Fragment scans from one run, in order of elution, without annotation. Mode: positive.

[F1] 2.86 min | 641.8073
86.0984 [24]; 112.0435 [17]; 128.0901 [17]; 139.0229 [20]; 143.1115 [20];
171.0789 [21]; 171.1157 [18]; 172.1205 [17]; 189.0800 [24]; 203.0723 [22];
268.1348 [19]; 270.0848 [19]; 276.1214 [22]; 284.1371 [18]; 287.0699 [22];
321.0602 [20]; 356.1974 [17]; 362.1080 [18]; 432.2170 [19]; 438.2133 [16];
467.2539 [22]; 471.7195 [39]; 472.2228 [43]; 473.2369 [16]; 478.7316 [18];
500.2091 [22]; 528.8107 [17]; 554.0400 [16]; 556.6164 [16]; 556.7515 [100];
557.2504 [42]; 557.6909 [17]; 557.7527 [51]; 566.7261 [21]; 569.2084 [17];
641.8109 [36]

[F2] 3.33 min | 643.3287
86.0946 [11]; 110.0749 [12]; 123.9262 [9]; 155.0782 [9]; 173.0552 [9];
188.1535 [13]; 209.8238 [8]; 210.0427 [8]; 211.1389 [9]; 223.1059 [10];
229.1533 [100]; 231.1191 [8]; 241.0758 [8]; 247.1099 [8]; 273.0918 [8];
284.0933 [8]; 286.1401 [15]; 302.0965 [12]; 322.7897 [8]; 336.8500 [8];
341.9439 [8]; 352.8809 [9]; 377.1915 [8]; 378.1148 [8]; 387.1848 [17];
416.1848 [12]; 438.2421 [10]; 443.0281 [9]; 443.7773 [11]; 456.1739 [8];
466.2485 [8]; 503.1650 [8]; 512.0548 [8]; 530.2373 [9]; 544.2667 [9];
643.3283 [21]

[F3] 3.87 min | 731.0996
181.0002 [8]; 213.1225 [7]; 217.1168 [9]; 249.1614 [8]; 264.0365 [9];
272.1307 [10]; 277.0651 [8]; 297.0844 [8]; 299.1028 [8]; 315.0936 [20];
344.2016 [9]; 355.0689 [11]; 356.0565 [14]; 357.0630 [11]; 375.1566 [9];
377.0470 [100]; 378.0542 [14]; 379.0452 [10]; 379.1212 [9]; 383.0443 [8];
429.9434 [8]; 462.9631 [9]; 464.1786 [10]; 477.0331 [10]; 501.6111 [7];
509.7329 [9]; 510.2896 [8]; 513.8566 [9]; 524.0497 [10]; 525.8989 [8];
581.8892 [8]; 584.9236 [7]; 640.2332 [9]; 657.8765 [8]; 673.3228 [9];
708.8436 [9]

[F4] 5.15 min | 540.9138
109.0673 [6]; 130.0957 [7]; 152.9978 [31]; 181.0589 [7]; 182.0704 [8];
200.9528 [16]; 202.9532 [16]; 210.0666 [42]; 211.0713 [6]; 253.0419 [6];
264.2722 [6]; 273.0101 [5]; 274.0309 [6]; 288.9794 [6]; 301.0826 [6];
319.1861 [7]; 322.9330 [6]; 352.9473 [100]; 353.9547 [20]; 354.9470 [77];
355.9494 [13]; 356.9461 [7]; 362.9257 [8]; 378.0264 [7]; 379.0338 [80];
380.0340 [21]; 381.0306 [90]; 382.0360 [22]; 442.9306 [8]; 444.9246 [16];
446.9238 [13]; 454.2364 [6]; 460.9432 [9]; 461.9388 [6]; 538.9168 [13];
540.9132 [41]

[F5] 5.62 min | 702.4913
100.8672 [8]; 106.0827 [9]; 130.0572 [8]; 136.0738 [7]; 138.8472 [9];
164.9151 [7]; 192.8287 [6]; 240.2096 [7]; 243.1082 [9]; 273.1119 [7];
286.2656 [8]; 286.9521 [7]; 288.2890 [100]; 289.2920 [29]; 290.2914 [10];
312.2985 [7]; 326.1417 [7]; 348.9196 [7]; 383.2854 [10]; 412.2733 [6];
419.2302 [10]; 423.2428 [8]; 427.2805 [10]; 437.1913 [13]; 438.2011 [7];
439.2003 [9]; 453.1610 [9]; 456.1916 [6]; 540.5593 [7]; 558.2123 [8];
566.8163 [7]; 589.0795 [7]; 605.0544 [7]; 606.5613 [7]; 613.0358 [7];
643.2996 [9]

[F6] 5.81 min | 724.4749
109.0963 [5]; 138.0558 [8]; 140.0631 [7]; 142.9456 [9]; 202.2431 [5];
271.8484 [7]; 283.0525 [5]; 283.1428 [5]; 288.2802 [7]; 293.9270 [6];
310.2747 [7]; 313.3707 [6]; 314.3038 [5]; 316.3759 [7]; 339.3979 [6];
355.1513 [6]; 371.3197 [5]; 378.9620 [7]; 386.4125 [5]; 405.9005 [7];
429.8233 [10]; 437.1942 [100]; 438.1938 [27]; 438.2507 [7]; 438.3797 [5];
439.2089 [6]; 461.0271 [5]; 465.3608 [7]; 477.9576 [7]; 511.1559 [7];
546.8765 [6]; 569.9484 [8]; 602.2311 [6]; 639.8954 [6]; 665.3611 [6];
722.2100 [6]

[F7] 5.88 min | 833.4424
142.9385 [6]; 158.9116 [5]; 181.1258 [7]; 184.0722 [25]; 187.1516 [6];
225.8074 [5]; 255.0506 [6]; 256.1471 [5]; 295.1588 [5]; 323.1831 [6];
368.8038 [5]; 419.2417 [9]; 420.2473 [5]; 433.1765 [5]; 433.2344 [5];
436.5133 [5]; 437.1949 [100]; 437.2653 [5]; 438.1985 [21]; 438.2532 [5];
439.1545 [5]; 439.1949 [5]; 442.0627 [5]; 486.1804 [5]; 487.2812 [5];
495.2248 [5]; 501.1389 [5]; 543.7899 [5]; 562.9611 [6]; 608.1092 [5];
632.1856 [5]; 633.1606 [5]; 689.6630 [5]; 718.9341 [5]; 764.4240 [5];
808.8198 [5]

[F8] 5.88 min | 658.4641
127.0349 [8]; 136.0784 [8]; 157.8783 [10]; 164.9341 [9]; 185.0636 [9];
194.8268 [7]; 241.1131 [6]; 244.2630 [100]; 244.3091 [8]; 245.2655 [8];
247.1634 [7]; 261.1180 [9]; 262.1115 [6]; 265.1324 [11]; 265.9358 [8];
279.1525 [8]; 282.1704 [11]; 283.1039 [7]; 287.1744 [5]; 288.2915 [8];
319.2251 [6]; 325.1444 [8]; 373.2299 [7]; 410.0483 [6]; 415.2188 [9];
418.0204 [6]; 419.1998 [6]; 419.2445 [14]; 437.1856 [8]; 438.1969 [6];
439.0712 [8]; 439.2045 [6]; 450.9928 [6]; 452.9240 [6]; 499.0497 [9];
621.2081 [6]

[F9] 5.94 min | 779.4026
153.0206 [6]; 157.1148 [7]; 184.0815 [9]; 185.1526 [6]; 209.9736 [6];
223.0585 [7]; 225.1803 [9]; 234.2270 [6]; 244.2528 [9]; 263.2324 [7];
265.1904 [9]; 287.2650 [8]; 288.2860 [8]; 292.8917 [10]; 298.2762 [6];
303.2296 [100]; 304.2326 [18]; 317.9191 [11]; 319.2674 [6]; 329.1781 [6];
343.1801 [6]; 364.1988 [7]; 365.2617 [7]; 398.2475 [7]; 400.1300 [7];
401.1844 [12]; 420.7147 [9]; 423.1753 [9]; 434.9899 [6]; 437.1889 [9];
439.1413 [10]; 480.8865 [9]; 495.3613 [6]; 551.1471 [9]; 555.1865 [7];
711.5226 [6]

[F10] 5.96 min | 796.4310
155.1081 [13]; 212.1079 [9]; 216.1131 [12]; 247.2071 [12]; 262.2242 [9];
271.0953 [11]; 281.2863 [9]; 288.2909 [12]; 299.2825 [13]; 303.2300 [100];
303.2976 [12]; 304.2338 [19]; 321.2393 [22]; 322.2342 [10]; 322.2582 [10];
337.1789 [11]; 337.2117 [9]; 385.2336 [11]; 398.8233 [9]; 401.1909 [11];
416.2137 [11]; 417.1529 [17]; 417.2241 [16]; 418.1626 [16]; 421.3392 [9];
432.3122 [10]; 435.1718 [10]; 437.1884 [10]; 438.2068 [11]; 440.1381 [10];
462.1932 [12]; 515.1277 [10]; 530.7690 [10]; 544.1190 [9]; 602.5875 [9];
650.0731 [9]

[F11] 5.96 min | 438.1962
124.9997 [55]; 171.1205 [32]; 181.1525 [48]; 200.1061 [53]; 200.2355 [43];
206.9975 [35]; 228.1433 [38]; 243.2166 [28]; 245.2576 [61]; 253.1494 [38];
255.1014 [41]; 259.0919 [45]; 264.2657 [33]; 266.0946 [31]; 275.8387 [23];
297.2387 [57]; 298.2733 [94]; 299.2779 [53]; 303.1228 [100]; 316.2063 [39];
321.1280 [36]; 323.2367 [33]; 329.0306 [50]; 329.2145 [42]; 330.3733 [46];
336.2670 [31]; 337.2054 [58]; 337.2884 [33]; 345.0057 [32]; 370.2176 [30];
380.2325 [27]; 381.2643 [37]; 383.3047 [30]; 418.8173 [43]; 438.1953 [89]

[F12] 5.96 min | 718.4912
83.0854 [11]; 98.0265 [16]; 142.9362 [8]; 184.0751 [9]; 205.2395 [12];
288.1251 [10]; 288.3006 [9]; 290.3055 [9]; 290.8510 [9]; 303.2630 [11];
304.2834 [100]; 305.2832 [43]; 306.2856 [8]; 310.2783 [10]; 316.3265 [10];
321.0140 [9]; 325.1909 [9]; 337.2044 [9]; 337.2555 [9]; 339.2553 [30];
340.2409 [12]; 355.9612 [10]; 361.2160 [9]; 382.2352 [9]; 401.2007 [9];
437.1964 [18]; 444.2344 [10]; 450.8534 [9]; 453.1820 [9]; 455.1053 [10];
461.1596 [10]; 469.1896 [9]; 483.8820 [10]; 530.6638 [12]; 577.5161 [14];
639.0965 [12]

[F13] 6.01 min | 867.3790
178.0943 [11]; 185.0881 [18]; 277.3433 [13]; 290.9837 [11]; 296.8760 [11];
297.2083 [11]; 300.2282 [13]; 300.8934 [10]; 314.8579 [10]; 340.2744 [11];
383.8387 [11]; 423.1714 [14]; 423.4029 [11]; 434.1540 [12]; 437.1932 [28];
449.1505 [11]; 453.1688 [100]; 454.1791 [24]; 455.1676 [24]; 510.2899 [12];
547.7471 [10]; 551.1392 [12]; 552.8672 [10]; 581.9567 [11]; 582.1917 [12];
594.7239 [11]; 603.5598 [12]; 605.5401 [17]; 609.1202 [10]; 612.9824 [11];
664.9984 [13]; 693.4380 [10]; 731.8052 [13]; 747.9610 [10]; 764.1227 [10];
775.3235 [14]

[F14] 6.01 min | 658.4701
120.9199 [9]; 187.1002 [6]; 244.2643 [100]; 245.2690 [23]; 262.8913 [6];
271.0924 [6]; 275.1660 [6]; 277.1745 [7]; 289.1699 [7]; 303.2323 [6];
312.9069 [8]; 333.2524 [8]; 354.2873 [7]; 354.3659 [7]; 359.1153 [6];
376.2974 [7]; 377.1269 [7]; 415.2092 [5]; 419.1393 [7]; 421.0787 [7];
437.1929 [25]; 438.1988 [10]; 439.2092 [5]; 455.2586 [7]; 462.1341 [10];
468.0844 [6]; 479.1936 [6]; 483.2008 [7]; 483.3319 [5]; 544.1754 [5];
560.4931 [7]; 569.1430 [6]; 641.9399 [7]; 650.9004 [6]; 655.0249 [5];
655.5134 [8]

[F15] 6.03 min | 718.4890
122.0767 [4]; 145.8335 [5]; 174.0715 [5]; 184.0722 [5]; 196.8743 [5];
256.2638 [8]; 284.8749 [5]; 299.7424 [6]; 300.1796 [4]; 304.2486 [4];
304.2842 [100]; 304.3613 [8]; 305.2532 [5]; 305.2872 [44]; 307.1949 [5];
341.1986 [5]; 361.0574 [4]; 367.2327 [4]; 403.1182 [4]; 415.1560 [5];
429.1685 [5]; 437.1933 [24]; 438.2057 [4]; 438.2629 [6]; 439.2086 [7];
442.9115 [4]; 450.9168 [4]; 471.1594 [5]; 510.1142 [5]; 541.0862 [5];
554.9062 [5]; 568.8008 [6]; 576.4878 [4]; 577.5182 [5]; 606.5465 [4];
650.3570 [5]

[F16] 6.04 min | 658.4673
76.9080 [9]; 122.0503 [11]; 158.8590 [12]; 162.2112 [9]; 212.0211 [9];
243.2042 [10]; 243.2786 [9]; 244.2637 [100]; 245.2658 [26]; 272.1568 [8];
279.1832 [9]; 287.1340 [11]; 287.1609 [12]; 287.3293 [10]; 288.2972 [11];
301.9386 [8]; 302.2807 [11]; 303.2325 [8]; 326.2780 [9]; 328.1614 [9];
344.1792 [8]; 349.0197 [10]; 373.2376 [8]; 419.2487 [12]; 437.1943 [16];
449.1920 [12]; 456.8881 [10]; 468.9658 [10]; 485.1553 [9]; 523.2307 [10];
524.0721 [9]; 535.4138 [9]; 561.1702 [10]; 565.1610 [11]; 579.2593 [11];
630.3278 [8]

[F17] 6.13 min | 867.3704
91.0635 [5]; 148.1714 [4]; 150.9182 [4]; 278.3204 [4]; 282.1438 [5];
288.8409 [4]; 302.8305 [4]; 311.2455 [4]; 312.2900 [4]; 336.8615 [5];
346.2845 [5]; 357.1099 [4]; 363.1151 [4]; 396.0257 [5]; 437.0493 [4];
437.1978 [15]; 438.1894 [4]; 438.2552 [5]; 446.2394 [4]; 452.8141 [4];
453.1668 [100]; 453.2808 [5]; 454.1725 [38]; 454.2407 [4]; 454.8382 [4];
455.1667 [17]; 455.2423 [4]; 455.4447 [4]; 456.1763 [7]; 457.1771 [4];
485.1729 [4]; 489.1907 [5]; 511.1339 [4]; 571.8581 [4]; 642.9820 [4];
702.1326 [4]

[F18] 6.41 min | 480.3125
95.0461 [13]; 95.0823 [20]; 123.0780 [15]; 123.1157 [17]; 124.9975 [13];
135.1178 [14]; 144.0887 [17]; 170.9099 [17]; 172.9482 [12]; 215.1440 [12];
228.9336 [13]; 244.1723 [17]; 244.9961 [12]; 245.1984 [15]; 256.2711 [17];
265.2521 [18]; 269.1122 [12]; 270.2743 [12]; 271.2000 [14]; 272.2977 [14];
273.2973 [13]; 296.2046 [14]; 308.2961 [18]; 308.9351 [12]; 310.2432 [14];
311.2559 [14]; 337.2698 [13]; 338.3059 [100]; 339.3030 [34]; 340.3055 [17];
409.1953 [12]; 409.4205 [12]; 420.1729 [13]; 429.1725 [13]; 478.2099 [13];
478.3248 [17]

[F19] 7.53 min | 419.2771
97.0939 [9]; 109.0631 [10]; 121.0597 [11]; 124.9953 [10]; 133.0416 [14];
137.0425 [10]; 137.1263 [9]; 140.0632 [10]; 140.0797 [10]; 156.0678 [11];
171.0010 [14]; 171.0636 [10]; 178.1313 [10]; 185.0755 [15]; 187.0756 [10];
187.1115 [10]; 193.1933 [9]; 200.1624 [13]; 221.0564 [10]; 227.1746 [10];
243.0493 [12]; 252.0943 [10]; 253.1179 [12]; 264.2731 [12]; 265.1390 [10];
265.2653 [10]; 270.2778 [10]; 293.1346 [15]; 318.2174 [9]; 321.2350 [10];
323.2511 [9]; 359.2166 [9]; 361.3219 [10]; 375.2451 [9]; 411.1964 [9];
419.2794 [100]

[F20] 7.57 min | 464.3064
93.0682 [14]; 98.9835 [12]; 111.0369 [29]; 137.0449 [12]; 140.0645 [15];
143.1122 [11]; 149.9820 [13]; 155.0068 [11]; 184.0768 [16]; 185.1178 [14];
186.0873 [21]; 191.1129 [12]; 205.0887 [14]; 215.0946 [13]; 243.1295 [12];
278.2078 [13]; 282.1740 [13]; 292.1987 [13]; 294.3140 [100]; 295.3182 [14];
297.2424 [14]; 307.2572 [13]; 312.3214 [21]; 314.3324 [11]; 322.2157 [14];
327.1657 [13]; 337.1581 [21]; 340.2229 [12]; 341.3053 [11]; 361.1581 [11];
364.2677 [11]; 375.7036 [11]; 379.2490 [15]; 417.2976 [13]; 448.3246 [12];
464.3074 [97]

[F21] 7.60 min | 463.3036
84.0795 [12]; 88.9775 [9]; 98.9795 [18]; 107.0834 [13]; 136.0089 [9];
142.0227 [9]; 145.0831 [9]; 149.0947 [10]; 151.0550 [9]; 155.0067 [16];
156.1447 [11]; 157.1025 [12]; 185.0852 [10]; 187.0049 [11]; 188.7951 [10];
189.1585 [13]; 191.0332 [12]; 209.1136 [9]; 236.0563 [9]; 242.1143 [10];
256.1248 [9]; 270.2614 [12]; 294.1829 [9]; 294.3141 [58]; 295.3130 [8];
312.3243 [10]; 319.2252 [10]; 332.2983 [10]; 337.2228 [12]; 382.7991 [13];
397.2015 [11]; 418.2969 [11]; 420.1854 [9]; 461.2537 [9]; 461.3263 [15];
463.3037 [100]

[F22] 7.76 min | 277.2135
57.0358 [10]; 84.0741 [10]; 93.0320 [16]; 97.0587 [8]; 105.0688 [8];
106.0717 [11]; 120.0165 [9]; 120.0841 [10]; 121.0259 [31]; 121.1210 [7];
122.0262 [7]; 122.1031 [13]; 147.0942 [6]; 149.0232 [100]; 150.0258 [19];
156.0802 [13]; 198.1371 [7]; 198.1595 [5]; 201.0465 [13]; 209.1855 [10];
215.0887 [14]; 246.1333 [7]; 258.1745 [14]; 275.2746 [8]

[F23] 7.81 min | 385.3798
81.0416 [12]; 93.0712 [12]; 95.0811 [14]; 97.0627 [13]; 97.0979 [10];
115.0643 [19]; 118.9194 [11]; 135.0856 [13]; 146.0714 [16]; 160.1068 [10];
161.0615 [10]; 163.9681 [11]; 168.0532 [14]; 175.1513 [15]; 177.0929 [12];
184.0683 [13]; 185.0123 [11]; 185.0854 [10]; 189.1177 [10]; 193.1243 [12];
198.1959 [12]; 236.2428 [17]; 250.2483 [13]; 250.9973 [16]; 255.1144 [11];
268.1417 [14]; 283.1432 [10]; 296.2905 [10]; 312.2636 [10]; 322.2443 [10];
324.3264 [100]; 325.3308 [31]; 341.1402 [12]; 366.3743 [23]; 367.3657 [14];
383.2961 [10]

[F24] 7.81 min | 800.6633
86.0911 [3]; 121.1079 [3]; 124.9970 [4]; 164.9325 [4]; 184.0726 [100];
185.0790 [13]; 195.0018 [3]; 238.2513 [3]; 252.2728 [6]; 263.1458 [3];
264.2661 [20]; 265.2747 [5]; 282.2799 [4]; 338.2349 [3]; 350.2629 [4];
356.3524 [5]; 378.2819 [4]; 380.3725 [4]; 395.3182 [3]; 399.1771 [4];
468.5359 [3]; 471.2850 [3]; 475.3219 [5]; 476.3865 [4]; 494.5884 [4];
590.5923 [5]; 602.5871 [8]; 603.5887 [4]; 603.6037 [4]; 604.6083 [6];
620.6100 [6]; 620.6936 [3]; 661.6284 [4]; 782.6576 [4]; 783.6533 [6];
785.6300 [3]

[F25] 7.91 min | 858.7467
97.0273 [9]; 138.0566 [11]; 144.0720 [9]; 164.0086 [8]; 169.0750 [8];
177.1165 [10]; 184.0712 [57]; 186.0736 [9]; 204.0880 [24]; 283.0181 [18];
321.2422 [33]; 321.2990 [10]; 324.3276 [12]; 332.9834 [8]; 340.2812 [11];
349.2426 [8]; 352.2826 [8]; 403.9487 [8]; 404.3803 [8]; 405.2402 [8];
422.7766 [11]; 433.2633 [8]; 545.6733 [8]; 560.5009 [100]; 561.5038 [41];
564.2095 [10]; 579.5332 [9]; 601.5181 [10]; 638.6292 [9]; 661.6339 [8];
663.6755 [8]; 677.6465 [15]; 742.6200 [8]; 762.5838 [10]; 811.6374 [8];
856.7118 [10]

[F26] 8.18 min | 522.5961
65.8967 [10]; 83.0800 [9]; 110.0932 [8]; 114.9662 [8]; 121.0641 [9];
125.0643 [9]; 140.0672 [8]; 140.0854 [9]; 142.9458 [9]; 160.1168 [9];
167.0496 [7]; 184.0712 [17]; 204.9948 [11]; 212.8498 [10]; 236.1633 [8];
239.0589 [8]; 241.1503 [8]; 252.2648 [11]; 253.0958 [8]; 253.2824 [9];
264.2670 [27]; 267.1919 [9]; 303.2285 [9]; 305.2603 [10]; 318.1536 [9];
321.2422 [9]; 383.2155 [8]; 419.2529 [9]; 425.3962 [9]; 434.1743 [8];
477.3109 [8]; 489.4823 [11]; 519.3822 [9]; 520.4292 [10]; 520.4927 [8];
522.5927 [100]

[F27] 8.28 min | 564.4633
88.0735 [28]; 98.8571 [21]; 98.9856 [12]; 100.0684 [15]; 114.0899 [12];
121.1015 [12]; 144.0795 [14]; 147.0775 [12]; 149.0222 [14]; 153.0752 [14];
153.9619 [12]; 175.1094 [14]; 184.0683 [14]; 185.0863 [13]; 209.0804 [12];
219.1729 [22]; 220.1804 [12]; 221.1130 [13]; 221.1779 [13]; 247.1764 [17];
247.7956 [15]; 263.2554 [12]; 264.2658 [12]; 270.2822 [59]; 271.2810 [15];
297.1331 [12]; 302.1500 [12]; 305.2505 [14]; 335.1313 [21]; 349.2804 [15];
351.2596 [14]; 387.2072 [14]; 390.3859 [13]; 422.3730 [12]; 509.4195 [15];
564.4645 [100]

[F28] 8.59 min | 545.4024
91.0503 [14]; 96.0508 [18]; 97.0646 [17]; 103.0310 [17]; 107.0505 [19];
119.0842 [48]; 120.0885 [16]; 126.0868 [18]; 132.0987 [15]; 149.0972 [15];
201.0325 [16]; 204.1362 [14]; 214.1279 [16]; 219.1759 [62]; 219.2132 [18];
219.2338 [18]; 220.1770 [16]; 250.1383 [16]; 259.1642 [17]; 259.2810 [16];
263.1312 [25]; 270.2806 [100]; 271.2429 [14]; 281.1432 [19]; 288.2909 [24];
289.2771 [15]; 317.2148 [15]; 324.2671 [18]; 404.3048 [15]; 419.1147 [16];
437.2574 [15]; 499.2899 [15]; 501.2551 [14]; 503.2980 [18]; 504.3351 [18];
545.4032 [66]

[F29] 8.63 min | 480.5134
84.0467 [13]; 86.0911 [10]; 101.0550 [11]; 102.0868 [10]; 135.1113 [11];
141.0767 [10]; 142.0938 [12]; 159.0445 [11]; 175.0302 [11]; 177.1113 [12];
181.1231 [12]; 182.0822 [11]; 184.0739 [17]; 188.9945 [10]; 196.0774 [11];
219.2072 [10]; 226.2557 [10]; 228.2375 [11]; 236.1571 [10]; 251.1578 [10];
253.2665 [10]; 254.2878 [17]; 255.1777 [11]; 283.3170 [12]; 289.8723 [10];
298.3044 [11]; 299.0614 [11]; 299.2780 [13]; 321.1958 [10]; 337.0403 [10];
383.3243 [10]; 405.2284 [11]; 419.3017 [11]; 425.3393 [11]; 478.3217 [19];
480.5122 [100]

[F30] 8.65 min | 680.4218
123.1178 [9]; 125.0000 [10]; 127.1447 [12]; 133.1012 [9]; 140.0656 [9];
171.1127 [10]; 180.0332 [9]; 184.0726 [100]; 185.0788 [19]; 204.0878 [9];
207.0633 [9]; 222.1571 [10]; 243.1577 [11]; 258.0882 [11]; 264.2694 [17];
286.3160 [10]; 286.3396 [9]; 300.0970 [9]; 309.1729 [9]; 321.2029 [10];
329.2614 [9]; 334.2397 [11]; 349.3095 [10]; 351.2522 [9]; 404.3164 [9];
407.0029 [9]; 430.6812 [9]; 491.3221 [13]; 498.2640 [9]; 530.3937 [9];
532.4925 [9]; 535.4690 [10]; 641.1486 [11]; 670.6327 [10]; 678.4708 [32];
680.4202 [62]

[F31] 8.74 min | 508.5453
91.0539 [9]; 111.1154 [8]; 120.0731 [8]; 155.0140 [8]; 166.1002 [7];
181.1364 [7]; 184.0697 [9]; 184.8931 [7]; 201.0266 [8]; 211.1275 [8];
213.1629 [7]; 256.2609 [12]; 258.2713 [8]; 265.0903 [7]; 268.3118 [10];
282.1837 [8]; 282.3126 [11]; 284.2970 [13]; 310.3097 [7]; 313.2229 [8];
315.2737 [8]; 326.3404 [7]; 331.2517 [8]; 332.1278 [12]; 340.3582 [9];
344.2344 [10]; 348.3478 [7]; 381.3206 [7]; 389.1762 [7]; 398.9979 [7];
407.8372 [9]; 451.3289 [8]; 492.5492 [11]; 493.5525 [8]; 506.5286 [8];
508.5437 [100]

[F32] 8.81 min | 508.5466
89.0638 [9]; 109.0985 [14]; 137.1124 [7]; 177.1140 [6]; 184.0707 [25];
184.2236 [7]; 204.0907 [7]; 223.0381 [7]; 226.1721 [8]; 226.2528 [5];
237.1235 [7]; 240.2668 [7]; 254.2827 [7]; 256.2603 [18]; 264.2650 [11];
265.2655 [6]; 269.2984 [7]; 274.1544 [7]; 282.3149 [8]; 284.2971 [10];
288.2029 [6]; 291.1836 [6]; 325.0730 [8]; 339.3801 [6]; 368.4530 [7];
381.3345 [7]; 407.2478 [7]; 410.8581 [6]; 415.3224 [7]; 419.3507 [7];
462.1723 [7]; 469.8490 [7]; 482.2135 [6]; 492.5474 [13]; 493.5594 [7];
508.5432 [100]

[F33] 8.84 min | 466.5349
85.1054 [7]; 88.0686 [8]; 95.0823 [17]; 105.0648 [8]; 109.0986 [17];
110.1037 [10]; 118.0863 [9]; 139.1075 [7]; 149.1386 [7]; 151.0015 [7];
151.0723 [8]; 158.0760 [8]; 164.1438 [8]; 173.0766 [7]; 173.1525 [7];
184.0745 [14]; 199.0505 [7]; 199.1767 [7]; 200.0642 [9]; 207.1723 [7];
209.0851 [8]; 217.1931 [7]; 219.1368 [8]; 219.1809 [7]; 242.2816 [24];
258.2738 [9]; 285.2881 [8]; 324.2673 [8]; 334.9856 [8]; 356.8286 [10];
375.3148 [7]; 395.7138 [9]; 421.3521 [7]; 431.3504 [8]; 464.4103 [8];
466.5360 [100]

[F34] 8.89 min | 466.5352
85.0996 [8]; 93.0669 [9]; 95.0828 [6]; 108.0626 [7]; 119.0861 [6];
124.0856 [7]; 132.1013 [8]; 137.0400 [6]; 140.0677 [6]; 141.1284 [7];
149.1260 [7]; 167.1084 [6]; 177.1534 [7]; 184.0742 [10]; 192.1830 [6];
205.2022 [6]; 212.0932 [6]; 238.1526 [6]; 240.1415 [6]; 242.2346 [6];
242.2875 [6]; 251.1227 [7]; 252.0465 [6]; 268.1736 [6]; 269.3109 [6];
323.2578 [7]; 333.1790 [7]; 336.2082 [7]; 337.2150 [7]; 346.3358 [6];
355.2523 [6]; 358.3312 [6]; 374.2709 [6]; 374.3209 [6]; 402.4315 [6];
466.5326 [100]

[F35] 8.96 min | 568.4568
70.9942 [15]; 88.0703 [11]; 95.0791 [14]; 99.9509 [11]; 113.0389 [14];
124.9975 [14]; 146.9061 [14]; 155.0141 [11]; 169.0830 [30]; 183.1216 [10];
184.0697 [19]; 221.1302 [12]; 241.1052 [12]; 242.2472 [14]; 272.2892 [11];
281.1729 [13]; 282.2873 [11]; 286.3046 [13]; 287.3244 [19]; 298.1682 [11];
298.3093 [100]; 299.3130 [21]; 311.2886 [23]; 316.3207 [13]; 331.1867 [11];
340.2849 [11]; 355.1404 [11]; 405.3002 [12]; 424.3939 [29]; 485.3961 [12];
487.5357 [12]; 495.2955 [11]; 523.5671 [11]; 544.3833 [12]; 549.3262 [11];
568.4559 [75]

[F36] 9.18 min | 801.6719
184.0728 [100]; 185.0734 [6]; 252.2711 [4]; 264.2665 [18]; 265.2704 [5];
266.9912 [3]; 282.2729 [4]; 283.9974 [6]; 284.9991 [3]; 356.3531 [4];
357.3569 [2]; 444.3198 [2]; 591.5895 [4]; 602.5894 [16]; 603.5905 [6];
604.5917 [4]; 620.5953 [11]; 621.6009 [5]; 622.6009 [3]; 661.6085 [4];
662.6266 [3]; 782.6467 [6]; 783.6435 [3]

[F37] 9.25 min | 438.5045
96.0859 [12]; 131.0931 [16]; 139.9433 [13]; 140.0680 [15]; 147.0605 [12];
151.1138 [14]; 184.0726 [11]; 196.9330 [18]; 202.1021 [14]; 209.1252 [16];
212.2384 [14]; 213.1342 [14]; 226.0466 [13]; 234.2427 [14]; 240.2313 [13];
242.2850 [13]; 243.2912 [13]; 261.1889 [12]; 262.0667 [12]; 270.2844 [12];
277.2206 [15]; 281.1565 [14]; 291.2277 [12]; 296.3383 [22]; 312.3373 [12];
323.2334 [11]; 323.2584 [16]; 351.3188 [11]; 367.1873 [13]; 367.2216 [12];
376.3512 [11]; 396.4335 [16]; 422.2908 [12]; 422.4828 [11]; 423.4230 [14];
438.5039 [100]

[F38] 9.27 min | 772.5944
49.9809 [7]; 71.9050 [5]; 85.0998 [5]; 86.0929 [5]; 125.0043 [5];
125.0932 [4]; 154.1195 [4]; 155.8518 [5]; 165.0184 [5]; 165.1129 [5];
172.1936 [5]; 180.1107 [5]; 184.0731 [100]; 185.0785 [10]; 227.2046 [6];
263.2457 [5]; 264.2788 [6]; 265.2718 [7]; 356.0965 [5]; 403.3302 [5];
411.3739 [5]; 416.1832 [5]; 448.3080 [5]; 494.3451 [6]; 502.5018 [4];
510.3659 [8]; 577.5338 [5]; 589.5333 [5]; 627.5401 [9]; 629.5368 [8];
631.5664 [10]; 632.6508 [5]; 731.4916 [5]; 770.5337 [6]; 770.7191 [6];
772.6038 [12]

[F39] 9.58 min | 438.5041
96.0879 [7]; 101.0731 [11]; 132.0874 [6]; 135.0764 [5]; 137.1265 [5];
184.0728 [4]; 187.1112 [4]; 191.1406 [4]; 198.2213 [6]; 213.0241 [4];
214.2569 [5]; 240.2655 [4]; 242.2786 [5]; 245.1273 [5]; 261.1956 [5];
270.3242 [4]; 281.9372 [5]; 293.2805 [5]; 298.2808 [4]; 316.2599 [4];
334.3493 [4]; 339.1863 [5]; 350.2804 [4]; 351.3005 [4]; 367.2791 [5];
371.9720 [4]; 375.3688 [4]; 381.2378 [4]; 393.2897 [4]; 395.3436 [4];
416.3118 [5]; 418.3463 [4]; 422.2993 [4]; 422.4628 [5]; 423.3907 [5];
438.5019 [100]

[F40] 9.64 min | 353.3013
82.0630 [17]; 86.0929 [13]; 91.0521 [11]; 95.0442 [11]; 99.0575 [11];
101.0399 [13]; 105.0667 [19]; 109.0974 [12]; 125.0010 [19]; 127.1111 [13];
179.1914 [15]; 184.0720 [85]; 185.0805 [21]; 190.1002 [11]; 191.0634 [12];
191.1815 [10]; 207.1033 [11]; 209.1452 [11]; 230.1402 [33]; 235.1623 [10];
255.2348 [11]; 256.2623 [23]; 264.2679 [100]; 265.2657 [16]; 271.1674 [12];
282.2273 [13]; 292.2835 [15]; 305.1977 [13]; 305.2892 [13]; 308.2998 [11];
317.3208 [11]; 321.3062 [13]; 324.3313 [11]; 329.2398 [15]; 331.3026 [22];
339.3271 [29]

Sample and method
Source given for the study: Pseudomonas aeruginosa group
Mass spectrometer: maXis
Study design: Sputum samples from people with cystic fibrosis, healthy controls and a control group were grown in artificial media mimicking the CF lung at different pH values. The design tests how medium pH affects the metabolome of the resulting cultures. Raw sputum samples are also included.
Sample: health: cystic fibrosis; setting: pH 7.5; material: sputum culture in artificial CF medium
Title: WinCF pH Experiments
